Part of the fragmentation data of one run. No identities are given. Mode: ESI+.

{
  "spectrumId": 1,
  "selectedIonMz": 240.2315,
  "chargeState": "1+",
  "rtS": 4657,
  "MZ": [234.017,233.051,223.219,222.214,205.140,200.223,197.078,182.032,181.191,180.176,177.907,168.169,166.202,156.123,155.122,140.904,135.164,100.091],
  "relInt": [5.1,7.7,26.9,42.6,13.7,10.7,14.9,100.0,77.4,52.4,17.4,6.3,8.4,6.0,7.4,6.5,5.9,26.0]
}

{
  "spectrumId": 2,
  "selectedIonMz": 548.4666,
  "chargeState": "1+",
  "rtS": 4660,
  "MZ": [540.189,531.488,530.480,491.201,490.409,489.365,488.189,475.556,474.821,473.556,436.486,419.404,418.482,415.312,347.397,313.282,305.166,264.215],
  "relInt": [14.1,53.5,100.0,8.2,26.6,21.4,19.2,47.5,15.3,7.6,7.8,7.2,9.6,10.4,7.8,8.5,7.9,10.9]
}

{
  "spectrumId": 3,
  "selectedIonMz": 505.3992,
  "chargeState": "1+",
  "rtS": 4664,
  "MZ": [497.008,496.104,489.271,488.582,487.487,469.443,459.282,448.326,447.352,445.330,442.328,429.478,427.342,411.086,377.455,321.290,209.178,179.123],
  "relInt": [12.1,8.9,5.0,18.8,100.0,13.4,5.4,6.7,12.1,15.8,3.9,8.3,4.4,4.5,4.0,4.3,4.2,5.7]
}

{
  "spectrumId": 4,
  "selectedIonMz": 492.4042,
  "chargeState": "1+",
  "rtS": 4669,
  "MZ": [483.658,475.489,474.407,455.975,447.501,435.155,434.310,432.391,429.273,418.472,410.321,407.284,362.353,349.722,296.188,270.146,240.260,111.938],
  "relInt": [63.0,77.1,100.0,14.4,47.3,15.9,39.7,42.0,15.5,12.5,14.5,13.2,14.0,18.2,11.9,23.4,10.5,10.0]
}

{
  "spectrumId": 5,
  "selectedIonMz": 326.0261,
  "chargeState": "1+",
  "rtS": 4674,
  "MZ": [309.301,308.275,291.213,289.276,284.102,281.220,268.055,267.208,266.126,263.308,252.286,251.125,244.241,235.097,224.113,214.225,183.043,182.051],
  "relInt": [36.5,73.5,15.4,10.8,29.4,5.6,28.4,23.8,100.0,11.5,8.5,9.3,5.7,9.4,14.8,6.6,8.1,10.4]
}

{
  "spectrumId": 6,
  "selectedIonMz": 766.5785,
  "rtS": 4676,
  "MZ": [749.579,748.798,730.712,723.648,709.322,708.432,707.651,625.587,583.605,549.790,526.445,523.547,521.647,495.596,467.531,406.401,184.066],
  "relInt": [11.9,11.1,2.0,14.9,2.1,6.8,49.7,100.0,2.8,2.6,4.1,4.3,2.3,6.5,4.7,2.4,43.7]
}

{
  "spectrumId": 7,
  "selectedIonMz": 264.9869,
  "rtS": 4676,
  "MZ": [264.986,247.971,241.987,224.979,223.978,222.977,221.992,207.003],
  "relInt": [47.9,3.7,2.6,38.0,76.5,100.0,10.9,6.0]
}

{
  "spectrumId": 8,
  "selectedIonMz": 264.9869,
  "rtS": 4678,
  "MZ": [247.283,246.178,237.161,229.265,223.115,219.236,207.216,201.214,196.207,191.180,189.202,181.139,159.057,151.108,149.093,134.174,133.105,132.168],
  "relInt": [100.0,12.7,16.5,11.6,27.4,20.5,12.7,7.2,5.4,10.4,9.8,17.9,5.1,18.2,5.2,14.2,51.7,85.0]
}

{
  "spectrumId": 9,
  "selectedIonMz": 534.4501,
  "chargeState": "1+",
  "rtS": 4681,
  "MZ": [517.546,516.596,504.597,499.486,492.032,477.372,476.468,475.474,474.437,462.717,461.342,448.873,439.667,435.514,430.327,427.369,417.266,296.371],
  "relInt": [25.9,100.0,11.7,19.3,6.3,6.8,36.3,16.6,30.5,5.8,10.3,5.0,9.7,4.9,6.8,8.1,6.3,7.4]
}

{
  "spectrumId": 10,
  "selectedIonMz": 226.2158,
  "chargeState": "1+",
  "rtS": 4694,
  "MZ": [209.202,208.173,185.033,184.189,183.156,180.950,180.137,169.125,168.218,166.114,160.962,151.190,138.134,136.033,121.111,94.098,63.041,59.046],
  "relInt": [12.8,100.0,40.7,18.8,8.4,5.9,55.4,7.1,6.8,85.1,9.2,13.0,18.0,5.7,9.9,6.3,4.1,4.4]
}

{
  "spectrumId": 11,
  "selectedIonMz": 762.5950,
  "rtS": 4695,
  "MZ": [745.679,744.864,727.707,726.502,720.690,719.597,704.666,703.611,702.670,663.653,622.581,621.761,480.031,378.366,186.057,184.994,183.997],
  "relInt": [8.4,9.5,3.3,4.3,2.4,10.3,2.3,4.5,3.6,4.3,4.6,14.3,2.1,3.4,6.7,12.6,100.0]
}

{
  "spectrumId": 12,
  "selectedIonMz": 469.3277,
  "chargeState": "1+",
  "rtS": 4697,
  "MZ": [460.838,452.487,451.371,450.431,439.488,430.732,423.440,411.295,410.358,409.357,395.243,377.463,367.255,363.212,330.126,329.267,196.920,185.010],
  "relInt": [24.1,100.0,88.6,10.6,18.4,14.6,6.8,14.4,13.9,62.5,6.3,7.5,5.7,5.2,5.2,88.8,6.2,5.8]
}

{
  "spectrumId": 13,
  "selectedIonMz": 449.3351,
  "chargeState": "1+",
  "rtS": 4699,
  "MZ": [432.408,430.952,419.212,413.469,408.289,391.178,389.289,309.282,308.241,291.175,290.114,289.210,253.128,150.063,143.034,142.169,141.079,85.092],
  "relInt": [15.9,39.1,15.4,19.3,20.5,85.4,52.1,35.7,24.8,100.0,76.7,32.0,12.5,13.0,15.2,49.6,77.5,22.1]
}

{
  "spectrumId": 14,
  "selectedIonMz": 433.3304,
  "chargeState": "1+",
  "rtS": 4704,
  "MZ": [416.409,415.453,405.500,391.252,376.359,375.260,373.198,323.116,320.944,307.215,293.161,289.279,275.157,148.968,141.087,127.072,99.119,85.054],
  "relInt": [36.0,60.8,11.3,13.7,9.1,48.1,16.3,10.8,58.7,12.4,26.2,58.8,99.1,12.7,100.0,66.5,13.6,28.2]
}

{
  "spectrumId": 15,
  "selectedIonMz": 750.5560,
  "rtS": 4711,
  "MZ": [733.924,732.625,707.728,692.973,690.693,627.771,626.749,609.667,392.394,390.346,387.324,365.437,364.280,361.385],
  "relInt": [3.2,30.6,6.5,3.1,3.1,3.1,26.9,11.8,6.8,100.0,11.1,2.5,23.1,26.3]
}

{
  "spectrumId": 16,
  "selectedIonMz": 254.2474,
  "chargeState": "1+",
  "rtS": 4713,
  "MZ": [237.148,236.265,226.241,213.115,212.086,208.171,197.174,195.158,194.083,192.168,187.040,180.197,168.146,153.195,142.102,125.073,102.069,86.109],
  "relInt": [18.7,100.0,8.1,3.8,7.8,6.3,7.6,12.3,9.0,6.0,4.9,4.4,4.7,9.7,5.0,8.7,5.3,15.4]
}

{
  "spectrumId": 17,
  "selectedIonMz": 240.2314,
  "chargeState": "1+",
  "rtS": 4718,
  "MZ": [223.130,222.166,205.199,196.124,194.192,181.960,181.087,180.152,177.106,155.117,154.090,150.169,137.161,123.141,97.995,86.121,84.101,83.004],
  "relInt": [20.2,53.7,6.6,6.6,15.0,100.0,71.1,35.3,9.9,7.6,4.9,11.2,11.8,5.5,5.0,12.6,5.1,5.4]
}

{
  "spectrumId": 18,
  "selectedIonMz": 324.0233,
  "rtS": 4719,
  "MZ": [306.309,305.300,295.867,283.198,282.242,281.009,277.336,265.225,264.114,211.160,209.238,191.201,183.192,180.084,179.043,141.077,125.020,123.124],
  "relInt": [100.0,48.2,9.6,5.9,20.3,7.3,11.7,13.2,73.2,7.7,6.4,5.9,9.3,7.0,6.6,6.0,9.8,8.2]
}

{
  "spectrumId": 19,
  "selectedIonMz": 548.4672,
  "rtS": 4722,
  "MZ": [540.167,539.349,531.571,530.532,513.451,512.534,502.964,491.435,490.442,489.345,488.429,474.891,470.761,432.656,419.457,306.262,305.205,270.336],
  "relInt": [25.0,15.6,88.0,100.0,12.6,18.1,15.1,14.3,36.9,25.9,18.4,28.1,13.3,10.9,13.3,25.5,13.3,12.0]
}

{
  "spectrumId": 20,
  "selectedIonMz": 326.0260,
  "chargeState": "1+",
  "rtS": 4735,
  "MZ": [309.311,308.312,291.200,284.063,280.312,268.137,267.111,266.092,237.118,226.278,213.011,197.900,183.194,181.117,140.109,125.126,123.071,97.123],
  "relInt": [44.8,100.0,12.0,14.8,27.6,28.1,26.5,88.8,12.0,13.0,14.1,8.8,8.1,15.5,9.0,10.5,10.3,11.7]
}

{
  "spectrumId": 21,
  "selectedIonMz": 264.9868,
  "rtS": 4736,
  "MZ": [264.987,247.972,224.979,223.978,222.977,221.993,207.003,181.024,139.997],
  "relInt": [67.4,2.8,27.1,73.1,100.0,9.9,9.1,4.0,2.3]
}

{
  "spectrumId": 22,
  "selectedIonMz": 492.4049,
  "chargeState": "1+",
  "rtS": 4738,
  "MZ": [475.387,474.432,457.412,450.452,449.788,446.782,434.293,433.282,432.269,407.118,405.315,362.289,338.400,311.318,295.156,270.261,220.006,204.134],
  "relInt": [81.9,100.0,13.6,17.0,9.3,32.6,21.3,28.9,21.8,15.9,11.9,8.3,11.4,9.6,8.4,47.5,9.0,7.8]
}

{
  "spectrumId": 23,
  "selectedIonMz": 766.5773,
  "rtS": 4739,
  "MZ": [749.640,748.695,724.581,723.602,722.546,708.704,707.772,706.845,634.384,625.636,583.715,577.720,523.685,521.589,495.606,467.664,406.403,184.108],
  "relInt": [17.2,7.4,2.8,9.8,2.5,7.0,50.5,3.7,2.5,100.0,3.8,2.9,2.9,7.0,11.3,2.7,4.7,34.4]
}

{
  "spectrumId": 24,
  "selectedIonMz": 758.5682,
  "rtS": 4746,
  "MZ": [740.767,700.436,699.542,698.471,503.331,496.467,392.383,281.064,183.982],
  "relInt": [8.8,2.4,8.4,6.9,5.4,3.1,2.4,2.8,100.0]
}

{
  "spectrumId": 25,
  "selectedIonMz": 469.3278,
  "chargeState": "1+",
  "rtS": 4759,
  "MZ": [452.508,451.464,441.894,439.440,433.401,430.477,426.457,411.199,410.409,409.343,353.167,352.126,343.269,330.222,329.205,225.145,213.174,184.993],
  "relInt": [88.7,54.2,8.0,23.1,6.3,19.8,11.3,10.5,15.9,49.7,5.1,6.0,5.3,13.2,100.0,6.2,11.8,7.0]
}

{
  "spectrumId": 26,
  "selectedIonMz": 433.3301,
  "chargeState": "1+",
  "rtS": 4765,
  "MZ": [371.071,322.919,295.346,261.930,210.950,208.953,179.027,165.799,149.023,148.130,138.000,98.984],
  "relInt": [6.5,8.6,7.6,6.0,25.5,20.9,16.1,5.4,89.2,6.8,13.7,100.0]
}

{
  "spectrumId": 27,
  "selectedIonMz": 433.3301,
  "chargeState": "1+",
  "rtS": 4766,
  "MZ": [416.358,415.477,397.451,376.280,375.343,374.285,373.249,322.992,321.094,310.866,307.309,293.326,289.169,275.168,179.085,149.076,127.080,85.050],
  "relInt": [31.4,64.1,14.2,11.7,25.4,6.8,33.6,23.9,29.2,6.0,29.6,26.4,100.0,79.9,10.8,18.1,37.1,33.3]
}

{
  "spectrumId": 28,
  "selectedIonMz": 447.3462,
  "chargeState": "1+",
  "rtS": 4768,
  "MZ": [429.347,307.163,289.115,287.689,167.040,148.922,141.012,99.031,85.122],
  "relInt": [3.3,38.3,100.0,2.4,2.3,10.1,89.3,19.1,27.3]
}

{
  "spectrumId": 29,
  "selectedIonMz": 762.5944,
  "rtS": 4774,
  "MZ": [745.656,744.746,720.471,719.545,704.963,703.001,702.148,663.678,622.599,621.675,560.609,506.408,491.661,385.378,378.319,186.078,185.043,183.999],
  "relInt": [10.6,13.2,5.2,8.6,6.2,6.2,3.1,6.3,2.7,7.8,2.6,5.3,2.4,2.8,6.2,4.6,14.9,100.0]
}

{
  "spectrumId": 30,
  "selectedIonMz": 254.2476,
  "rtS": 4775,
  "MZ": [237.203,236.246,226.178,212.116,209.189,196.192,195.239,194.134,181.207,179.190,168.047,143.116,140.165,137.128,100.106,86.122,85.112,58.924],
  "relInt": [89.6,85.5,56.0,100.0,14.7,51.8,22.3,33.2,18.4,9.9,23.5,10.7,31.6,13.8,9.1,23.4,26.0,11.7]
}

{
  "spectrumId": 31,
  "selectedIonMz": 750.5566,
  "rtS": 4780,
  "MZ": [670.096,626.587,520.334,459.689,390.277,388.900,387.288,386.281,361.273,359.263,323.691,207.871,203.179,185.078,184.073,117.071,112.936,105.070],
  "relInt": [7.1,31.4,7.5,6.6,25.3,7.2,40.6,12.0,100.0,8.7,6.8,6.7,15.3,13.2,54.1,7.4,6.7,8.3]
}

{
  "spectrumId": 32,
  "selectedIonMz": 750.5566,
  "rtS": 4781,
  "MZ": [733.685,732.734,707.672,705.363,690.965,665.592,627.705,626.776,609.734,479.476,390.359,387.390,365.435,364.438,361.404,359.422,230.795],
  "relInt": [4.8,25.4,10.3,2.9,4.2,3.1,2.6,22.5,11.3,2.4,100.0,7.1,2.5,18.9,14.0,2.7,2.3]
}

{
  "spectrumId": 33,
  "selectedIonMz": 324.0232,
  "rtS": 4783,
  "MZ": [307.331,306.342,289.201,287.344,282.216,281.011,278.298,266.166,265.140,264.115,250.104,246.280,238.126,209.225,161.136,146.144,139.145,128.091],
  "relInt": [25.5,100.0,7.6,9.7,22.2,12.0,10.9,30.0,26.2,65.4,10.9,6.2,7.0,7.2,14.4,7.3,9.1,6.8]
}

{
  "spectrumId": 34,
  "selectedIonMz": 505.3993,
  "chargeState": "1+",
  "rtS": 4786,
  "MZ": [497.216,488.521,487.493,482.403,477.809,469.408,448.314,447.425,445.296,429.438,417.717,411.312,374.107,343.255,320.858,297.286,291.364,139.027],
  "relInt": [48.0,17.4,100.0,6.2,11.7,13.7,10.3,42.5,24.8,8.8,10.5,6.1,6.5,5.9,7.7,6.9,6.9,6.2]
}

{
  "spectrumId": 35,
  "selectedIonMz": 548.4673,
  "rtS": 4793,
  "MZ": [540.115,531.451,530.559,513.597,504.544,490.465,489.431,488.585,485.346,475.554,471.431,463.258,419.469,418.354,415.913,375.417,306.170,305.192],
  "relInt": [51.7,78.1,100.0,13.7,10.6,46.3,45.8,24.0,11.3,94.5,11.6,13.6,11.2,18.7,14.0,9.0,32.1,31.9]
}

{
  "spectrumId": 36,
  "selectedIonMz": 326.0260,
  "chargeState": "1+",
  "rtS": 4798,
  "MZ": [308.228,307.329,285.188,284.049,281.232,279.305,272.330,268.188,267.159,266.110,250.280,249.288,238.259,213.124,181.153,166.187,127.112,96.999],
  "relInt": [100.0,39.5,13.1,33.4,14.2,9.9,7.2,15.2,40.0,93.2,11.2,8.5,8.7,16.4,8.1,9.4,9.5,10.2]
}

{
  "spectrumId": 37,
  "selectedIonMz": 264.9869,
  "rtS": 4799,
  "MZ": [264.986,224.979,223.978,222.977,221.992,207.003,164.993,139.998],
  "relInt": [36.4,27.0,69.2,100.0,8.6,5.8,2.1,2.1]
}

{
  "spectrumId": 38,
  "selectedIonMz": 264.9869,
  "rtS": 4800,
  "MZ": [248.207,247.293,229.271,223.098,221.874,207.166,205.153,191.231,181.066,177.169,151.153,149.101,137.139,135.088,133.146,132.060,123.097,95.101],
  "relInt": [11.7,100.0,18.2,17.9,19.8,22.2,9.8,8.3,14.0,12.9,8.5,9.1,9.2,6.7,36.2,18.6,11.4,6.8]
}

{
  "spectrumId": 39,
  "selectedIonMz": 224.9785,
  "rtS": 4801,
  "MZ": [224.979,207.151,197.079,197.037,196.966,184.969,183.113,180.011,179.027,166.979,166.957,164.922,162.000,156.011,151.121,138.984,138.000],
  "relInt": [100.0,0.6,0.6,1.5,1.8,1.0,2.1,0.7,8.1,1.3,12.9,2.4,2.9,0.6,0.6,0.6,5.8]
}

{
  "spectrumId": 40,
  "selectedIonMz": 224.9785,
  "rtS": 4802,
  "MZ": [209.056,208.139,207.173,197.036,189.135,184.037,179.069,171.085,168.080,167.165,165.047,155.004,151.134,139.142,113.143,100.921,92.996],
  "relInt": [4.9,6.6,93.7,7.8,31.2,40.4,100.0,4.5,8.0,3.1,6.3,2.9,6.4,8.0,8.3,3.4,3.0]
}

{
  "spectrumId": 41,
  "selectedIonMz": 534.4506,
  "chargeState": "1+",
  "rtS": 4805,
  "MZ": [525.788,519.519,517.467,516.483,490.502,477.218,476.385,475.403,474.684,473.819,471.464,461.524,447.470,439.304,349.111,330.188,280.102,177.121],
  "relInt": [17.3,5.7,48.6,100.0,17.2,7.8,10.3,13.7,5.8,9.2,12.4,9.3,6.9,7.0,7.4,7.2,7.1,6.0]
}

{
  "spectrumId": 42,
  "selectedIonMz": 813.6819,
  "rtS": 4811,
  "MZ": [796.880,795.816,771.730,770.708,756.794,755.700,754.735,753.775,728.668,691.651,673.719,557.869,184.025],
  "relInt": [2.7,25.7,9.6,5.0,2.6,12.4,20.3,7.4,4.3,2.3,9.5,3.7,100.0]
}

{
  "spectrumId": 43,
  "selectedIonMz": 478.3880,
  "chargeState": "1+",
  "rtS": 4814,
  "MZ": [462.429,461.485,460.538,446.855,443.499,433.327,421.415,420.418,419.232,418.071,416.912,413.782,406.353,405.312,393.214,337.411,321.005,319.345],
  "relInt": [7.3,66.7,100.0,6.6,13.8,7.9,13.2,44.9,19.7,35.5,8.6,7.1,9.7,6.9,7.3,6.1,8.6,7.0]
}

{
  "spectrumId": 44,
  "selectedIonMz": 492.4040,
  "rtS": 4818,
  "MZ": [484.216,476.398,475.465,474.441,457.557,456.508,453.163,449.265,434.296,433.253,432.292,418.430,408.273,407.392,406.030,373.079,323.218,193.101],
  "relInt": [13.7,7.5,48.6,100.0,11.2,8.7,5.3,6.3,35.3,5.6,42.5,5.1,6.9,14.0,15.8,8.9,6.0,7.5]
}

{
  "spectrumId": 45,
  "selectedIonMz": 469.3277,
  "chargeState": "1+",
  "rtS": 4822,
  "MZ": [460.503,452.555,451.387,439.699,430.847,427.518,411.315,410.362,409.259,407.425,387.029,338.333,330.340,329.281,287.263,213.208,185.172,171.143],
  "relInt": [6.5,96.4,70.4,28.9,10.4,7.0,17.4,21.3,53.5,5.7,5.4,4.8,10.2,100.0,7.2,4.9,6.1,9.2]
}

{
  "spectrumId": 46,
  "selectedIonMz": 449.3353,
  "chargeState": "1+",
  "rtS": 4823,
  "MZ": [432.428,407.479,393.412,391.301,390.247,389.442,309.331,291.244,290.231,289.303,179.127,143.029,142.130,141.180,123.121,100.114,99.052,85.072],
  "relInt": [14.2,10.9,25.4,52.9,12.6,32.6,42.9,85.0,68.6,22.7,17.3,22.3,46.0,100.0,12.2,14.9,22.2,29.1]
}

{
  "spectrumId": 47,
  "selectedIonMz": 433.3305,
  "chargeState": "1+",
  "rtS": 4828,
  "MZ": [424.685,416.454,415.379,397.476,375.357,373.416,323.031,320.991,319.090,307.250,293.273,289.224,275.219,149.027,141.119,127.045,98.989,85.052],
  "relInt": [9.8,58.7,65.0,11.0,55.8,16.8,24.5,26.1,16.3,42.7,60.8,100.0,82.1,35.4,87.9,90.5,18.5,58.6]
}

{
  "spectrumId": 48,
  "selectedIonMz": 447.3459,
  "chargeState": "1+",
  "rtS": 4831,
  "MZ": [431.077,429.428,307.191,289.093,148.927,141.036,99.041,85.071],
  "relInt": [3.2,3.4,35.1,100.0,8.9,82.4,18.3,26.1]
}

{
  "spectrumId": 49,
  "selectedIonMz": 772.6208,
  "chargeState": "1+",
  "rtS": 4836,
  "MZ": [755.767,754.813,753.909,743.777,737.068,730.734,729.584,714.678,713.659,712.767,649.661,632.720,631.762,630.849,629.799,504.569,185.106,184.041],
  "relInt": [17.6,20.7,7.0,4.0,4.2,9.0,41.5,4.5,4.1,8.4,4.2,5.5,26.8,6.7,6.7,11.2,5.1,100.0]
}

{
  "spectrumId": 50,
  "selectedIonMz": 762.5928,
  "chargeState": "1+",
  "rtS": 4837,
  "MZ": [745.728,744.781,727.792,726.353,719.616,705.524,704.569,703.552,701.909,677.562,663.612,621.612,506.460,385.379,378.359,186.079,185.011,184.003],
  "relInt": [15.7,11.7,3.7,7.4,11.4,3.8,4.9,5.8,4.2,5.5,8.5,8.3,5.7,5.6,9.0,8.2,27.0,100.0]
}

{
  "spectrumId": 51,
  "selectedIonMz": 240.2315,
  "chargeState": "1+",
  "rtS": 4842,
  "MZ": [224.102,223.114,222.171,209.037,199.029,197.090,181.961,181.058,180.070,178.904,169.180,166.139,156.017,152.103,140.846,126.111,105.069,100.116],
  "relInt": [8.2,12.3,67.7,7.2,8.3,9.1,71.0,100.0,47.9,8.8,9.1,6.9,10.0,8.4,6.8,11.7,7.0,8.8]
}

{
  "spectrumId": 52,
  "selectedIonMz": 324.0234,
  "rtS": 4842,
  "MZ": [264.987,264.003,222.976,179.027],
  "relInt": [100.0,46.3,17.7,2.6]
}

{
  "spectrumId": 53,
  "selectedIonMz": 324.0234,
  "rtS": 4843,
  "MZ": [307.368,306.344,305.311,282.100,277.108,266.166,265.207,264.223,263.221,249.266,226.282,223.210,210.112,194.247,180.043,179.039,140.972,123.132],
  "relInt": [55.2,100.0,56.0,17.8,11.0,31.6,43.3,78.9,11.9,24.0,24.4,19.6,29.3,11.6,17.2,24.4,10.1,14.2]
}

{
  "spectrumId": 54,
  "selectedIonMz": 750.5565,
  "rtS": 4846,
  "MZ": [732.687,707.793,707.109,692.606,690.575,665.254,652.837,626.802,609.670,392.455,390.425,366.266,365.204,364.222,361.291,359.337,237.124,184.162],
  "relInt": [29.2,4.7,3.7,4.9,4.2,2.5,4.2,43.4,10.8,6.2,100.0,2.8,3.2,21.5,34.1,2.5,3.7,4.5]
}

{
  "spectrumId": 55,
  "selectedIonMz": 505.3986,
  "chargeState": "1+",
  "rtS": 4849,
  "MZ": [496.956,488.468,487.484,476.085,474.952,469.544,464.482,460.682,447.343,445.254,421.380,419.333,281.195,277.216,253.281,223.167,215.006,123.121],
  "relInt": [51.2,36.9,100.0,7.3,8.3,16.3,8.5,13.3,40.8,50.7,7.7,10.0,7.4,9.4,11.4,7.8,7.2,8.2]
}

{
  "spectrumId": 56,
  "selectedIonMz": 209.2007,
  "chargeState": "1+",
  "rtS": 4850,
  "MZ": [191.114,182.122,181.145,178.196,173.191,167.122,153.165,152.125,151.182,149.144,139.096,132.919,121.000,113.003,95.087,85.874],
  "relInt": [100.0,21.7,2.9,5.3,15.8,3.2,3.5,5.6,3.9,22.7,26.5,5.9,8.3,13.5,3.1,8.1]
}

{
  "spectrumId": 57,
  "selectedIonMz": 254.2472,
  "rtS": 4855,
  "MZ": [237.249,236.245,226.093,222.113,213.030,212.077,211.118,198.254,195.211,194.228,192.135,189.106,181.121,179.220,170.215,168.945,100.126,83.038],
  "relInt": [59.4,100.0,30.6,3.2,3.1,30.5,5.7,3.0,36.8,12.8,2.7,5.0,3.3,13.5,3.4,10.5,8.5,4.4]
}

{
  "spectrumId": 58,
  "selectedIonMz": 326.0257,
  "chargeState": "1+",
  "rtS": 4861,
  "MZ": [309.187,284.318,268.077,267.211,266.237,265.327,264.124,254.107,252.181,251.211,238.159,219.183,198.229,193.228,180.935,166.090,164.188,140.108],
  "relInt": [48.8,21.4,19.6,69.0,100.0,35.8,9.6,11.2,22.9,12.5,11.1,10.8,12.2,16.8,23.6,15.8,13.0,10.8]
}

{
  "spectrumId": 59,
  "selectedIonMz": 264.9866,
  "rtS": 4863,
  "MZ": [264.986,247.242,224.979,223.978,222.977,221.992,207.003,181.024,139.997],
  "relInt": [71.6,2.5,27.4,72.7,100.0,9.0,6.9,2.8,2.6]
}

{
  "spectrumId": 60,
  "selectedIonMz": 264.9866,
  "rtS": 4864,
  "MZ": [247.249,246.170,237.299,229.267,219.126,209.025,206.945,191.224,181.138,179.096,177.106,165.176,134.176,133.014,132.131,123.053,111.115,100.086],
  "relInt": [100.0,8.6,10.5,8.5,10.0,5.8,26.2,15.1,27.5,6.5,17.5,11.1,11.8,40.6,24.2,9.1,7.1,5.7]
}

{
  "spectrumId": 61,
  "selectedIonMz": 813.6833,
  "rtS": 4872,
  "MZ": [804.969,796.977,795.834,794.929,771.735,770.658,756.752,755.702,754.744,753.862,753.017,729.372,726.258,673.666,672.648,628.728,185.038,184.009],
  "relInt": [3.1,9.0,32.8,4.6,15.0,4.8,3.4,19.1,12.8,10.4,3.2,5.0,5.8,9.2,3.5,2.7,3.3,100.0]
}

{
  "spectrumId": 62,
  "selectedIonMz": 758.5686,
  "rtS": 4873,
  "MZ": [744.484,741.639,740.730,736.918,700.879,699.510,698.560,672.205,670.922,634.759,600.265,504.269,503.354,281.025,183.993],
  "relInt": [2.0,3.0,12.3,2.3,3.5,7.8,4.0,2.4,2.3,4.7,2.4,2.1,2.1,2.2,100.0]
}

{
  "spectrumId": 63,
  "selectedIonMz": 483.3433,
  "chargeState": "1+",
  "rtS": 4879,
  "MZ": [466.459,465.504,447.318,441.411,437.134,425.396,424.366,423.283,401.227,371.175,367.248,363.246,353.288,343.351,337.178,329.198,323.149,255.311],
  "relInt": [91.3,100.0,17.0,12.1,11.7,56.9,15.3,58.1,7.3,7.9,9.9,7.8,9.5,17.9,13.3,15.5,9.9,7.2]
}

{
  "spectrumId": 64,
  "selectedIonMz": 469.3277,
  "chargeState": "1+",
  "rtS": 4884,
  "MZ": [461.158,451.457,450.433,433.471,427.278,411.421,410.462,409.297,406.179,395.266,382.285,341.285,337.354,330.292,329.313,325.304,213.227,171.095],
  "relInt": [7.4,58.0,8.4,9.0,8.8,14.5,16.0,45.0,5.5,5.9,5.6,5.0,5.0,11.2,100.0,5.3,9.0,7.8]
}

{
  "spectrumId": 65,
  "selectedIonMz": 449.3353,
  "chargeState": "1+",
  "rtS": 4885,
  "MZ": [432.359,431.464,413.484,403.469,391.246,390.315,389.285,309.259,308.235,291.257,290.248,289.285,150.036,149.034,143.132,142.141,141.021,85.111],
  "relInt": [19.2,100.0,9.0,9.6,40.8,11.2,30.7,15.7,27.0,45.5,49.0,22.6,11.5,10.5,12.4,28.3,45.7,21.5]
}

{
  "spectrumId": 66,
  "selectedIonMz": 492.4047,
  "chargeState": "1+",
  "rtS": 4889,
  "MZ": [484.154,476.144,475.470,474.403,472.887,470.027,456.813,449.984,448.314,447.457,434.352,433.370,432.379,430.468,406.870,381.261,325.347,270.296],
  "relInt": [7.2,5.4,38.9,100.0,5.8,6.2,6.6,4.9,7.0,25.0,13.6,7.8,15.4,7.0,10.7,8.1,5.2,22.4]
}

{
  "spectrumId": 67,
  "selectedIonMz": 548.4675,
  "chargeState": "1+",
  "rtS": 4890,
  "MZ": [540.044,531.509,530.535,520.647,506.519,503.473,491.313,490.265,489.271,475.433,471.447,463.123,436.312,419.411,395.304,306.150,305.371,270.338],
  "relInt": [11.5,56.9,71.0,18.3,11.7,12.5,13.7,27.0,39.8,100.0,12.8,13.3,10.2,18.6,9.4,32.2,11.3,14.1]
}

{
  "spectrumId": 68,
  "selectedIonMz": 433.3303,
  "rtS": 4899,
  "MZ": [425.014,416.417,415.471,392.159,391.208,389.013,375.252,373.092,322.992,320.996,307.141,293.315,288.994,275.226,148.992,141.020,127.124,85.025],
  "relInt": [14.3,34.2,54.3,9.3,12.4,15.2,33.1,26.7,22.7,33.9,24.8,23.0,82.2,100.0,31.0,68.8,47.1,28.6]
}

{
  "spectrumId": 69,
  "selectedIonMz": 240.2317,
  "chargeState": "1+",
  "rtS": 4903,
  "MZ": [223.159,222.262,199.868,199.068,198.175,187.201,186.217,183.060,182.057,181.101,180.199,170.217,155.165,150.110,142.177,137.124,87.029,58.074],
  "relInt": [24.0,59.8,10.5,8.6,7.9,4.1,10.3,10.3,100.0,87.5,27.6,9.5,6.8,4.0,5.0,5.5,6.9,6.3]
}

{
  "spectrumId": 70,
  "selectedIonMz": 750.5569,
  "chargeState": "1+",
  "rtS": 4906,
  "MZ": [733.618,732.756,714.680,707.673,696.362,690.563,688.802,679.774,665.399,626.750,609.773,491.487,390.313,387.412,365.452,364.260,361.348,359.247],
  "relInt": [5.8,22.0,3.5,5.3,3.2,3.4,2.9,2.9,3.9,41.4,8.0,3.4,100.0,10.8,2.8,20.7,21.5,3.3]
}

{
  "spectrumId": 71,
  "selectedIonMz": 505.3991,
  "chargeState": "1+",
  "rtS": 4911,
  "MZ": [497.126,496.152,488.549,487.511,463.670,462.306,461.651,459.694,448.485,447.354,446.392,445.367,428.491,391.474,379.268,378.370,305.197,123.120],
  "relInt": [13.8,7.5,27.3,100.0,13.8,6.1,5.7,5.0,16.7,20.5,6.0,37.1,6.4,7.4,6.5,7.0,5.3,5.3]
}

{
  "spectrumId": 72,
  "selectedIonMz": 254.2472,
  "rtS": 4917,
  "MZ": [236.200,227.237,221.274,219.240,218.154,213.140,212.128,210.964,210.128,196.250,195.241,169.206,166.155,164.183,158.108,156.122,121.979,97.981],
  "relInt": [100.0,9.0,7.3,24.3,11.5,9.0,35.2,6.4,24.4,10.0,13.6,6.7,16.3,9.7,8.1,6.2,7.3,9.3]
}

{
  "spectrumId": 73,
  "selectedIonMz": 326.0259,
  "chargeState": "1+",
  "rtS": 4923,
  "MZ": [266.989,266.005,224.979,223.978,222.993],
  "relInt": [100.0,38.3,81.7,11.1,6.3]
}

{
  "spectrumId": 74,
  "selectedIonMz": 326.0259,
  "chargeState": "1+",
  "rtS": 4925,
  "MZ": [309.382,308.357,307.233,293.257,291.342,283.150,281.255,280.268,278.294,270.177,267.043,266.048,265.264,254.092,240.931,199.175,178.971,100.064],
  "relInt": [15.6,100.0,35.2,6.6,11.6,18.9,9.7,28.1,8.1,8.8,31.9,92.5,13.3,13.0,8.3,7.7,11.8,16.9]
}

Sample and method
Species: Papio anubis
Mass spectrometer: LTQ Orbitrap Velos (Thermo Scientific)
Material: fetal cardiac tissue
Study: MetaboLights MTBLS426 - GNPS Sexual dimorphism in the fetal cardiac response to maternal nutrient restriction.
